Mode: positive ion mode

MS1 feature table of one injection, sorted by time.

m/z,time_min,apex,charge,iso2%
549.370,7.06,6.8e3,-,-
571.304,7.06,5.8e3,2,-
332.132,7.06,4.8e3,-,-
333.625,7.06,3.7e3,2,-
628.294,7.06,3.1e3,-,-
315.650,7.07,8.6e3,2,-
604.303,7.07,4.9e3,1,-
512.413,7.07,4.7e3,1,-
331.625,7.07,4.3e3,-,-
680.250,7.07,3.3e3,1,-
643.285,7.07,3.1e3,1,-
600.401,7.07,9.7e3,1,-
693.295,7.07,3.2e3,-,-
622.381,7.08,3.4e3,-,-
735.414,7.08,3.8e3,1,-
473.347,7.08,3.6e3,-,-
468.390,7.09,4.5e3,1,-
570.468,7.09,3.4e3,1,-
494.315,7.10,5.3e3,-,-
724.535,7.10,4.2e3,1,-
429.320,7.10,5.3e3,1,-
184.002,7.11,4.9e3,-,-
261.130,7.11,4.7e3,-,-
255.945,7.11,3.1e3,-,-
385.293,7.11,4.4e3,1,-
337.106,7.11,3.6e3,-,-
273.646,7.12,8.5e3,-,-
367.319,7.12,7.9e3,1,-
490.328,7.12,6.6e3,1,-
503.242,7.12,5.8e3,-,-
441.297,7.13,1.6e4,1,-
273.650,7.13,7.9e3,-,-
445.793,7.13,3.9e3,2,-
297.240,7.13,3.9e3,-,-
556.351,7.13,3.5e3,2,-
530.321,7.13,1.7e4,1,-
605.550,7.13,6.2e3,-,-
598.363,7.13,3.2e3,-,-
128.019,7.14,4.1e3,-,-
204.625,7.14,3.4e3,-,-
367.208,7.14,3.3e3,-,-
413.220,7.14,2.3e4,1,8
184.112,7.14,2.1e4,2,-
305.156,7.14,3.6e3,2,-
237.222,7.15,2.0e4,-,-
329.268,7.15,1.9e4,1,-
458.799,7.15,1.1e4,2,-
550.811,7.15,9.4e3,-,-
221.120,7.15,9.2e3,2,-
351.251,7.15,9.1e3,1,-
219.210,7.15,8.5e3,-,-
286.684,7.15,7.7e3,1,-
569.362,7.15,5.0e3,2,-
430.211,7.15,4.2e3,-,-
397.242,7.15,4.1e3,1,-
69.994,7.15,4.1e3,-,-
193.118,7.15,4.0e3,2,-
348.241,7.15,3.8e3,2,-
618.362,7.15,3.5e3,-,-
304.654,7.15,3.4e3,1,-
657.337,7.15,3.2e3,1,-
606.299,7.15,3.1e3,-,-
634.337,7.15,1.7e4,1,9
651.327,7.15,6.5e3,1,-
588.339,7.15,6.3e3,1,-
513.294,7.15,5.6e3,1,-
295.680,7.15,5.2e3,-,-
706.523,7.15,5.1e3,1,-
336.647,7.15,4.9e3,1,-
304.658,7.15,3.9e3,-,-
428.329,7.16,5.1e3,-,-
488.357,7.17,2.1e4,-,-
538.340,7.17,3.3e3,-,-
516.387,7.17,3.1e3,-,-
507.271,7.17,2.1e4,-,-
337.102,7.17,3.8e3,-,-
166.106,7.17,3.6e3,-,-
125.085,7.18,8.2e3,-,-
261.130,7.18,5.2e3,-,-
229.142,7.18,5.0e3,-,-
471.331,7.18,3.1e3,-,-
530.345,7.19,1.2e4,-,-
605.551,7.19,6.2e3,-,-
409.165,7.19,7.8e3,1,-
325.201,7.20,1.7e4,1,22
354.284,7.20,4.3e3,-,-
347.195,7.20,1.2e4,1,-
357.146,7.20,6.9e3,-,-
388.392,7.20,5.6e3,1,-
267.210,7.21,9.7e3,1,-
422.731,7.21,4.5e3,-,-
247.170,7.21,3.8e3,-,-
790.556,7.21,3.6e3,1,-
197.173,7.21,1.8e4,-,-
806.495,7.21,4.4e3,1,-
502.259,7.22,6.0e3,-,-
969.590,7.22,5.5e3,1,-
567.273,7.22,5.4e3,-,-
486.301,7.22,5.0e3,-,-
274.168,7.22,4.1e3,-,-
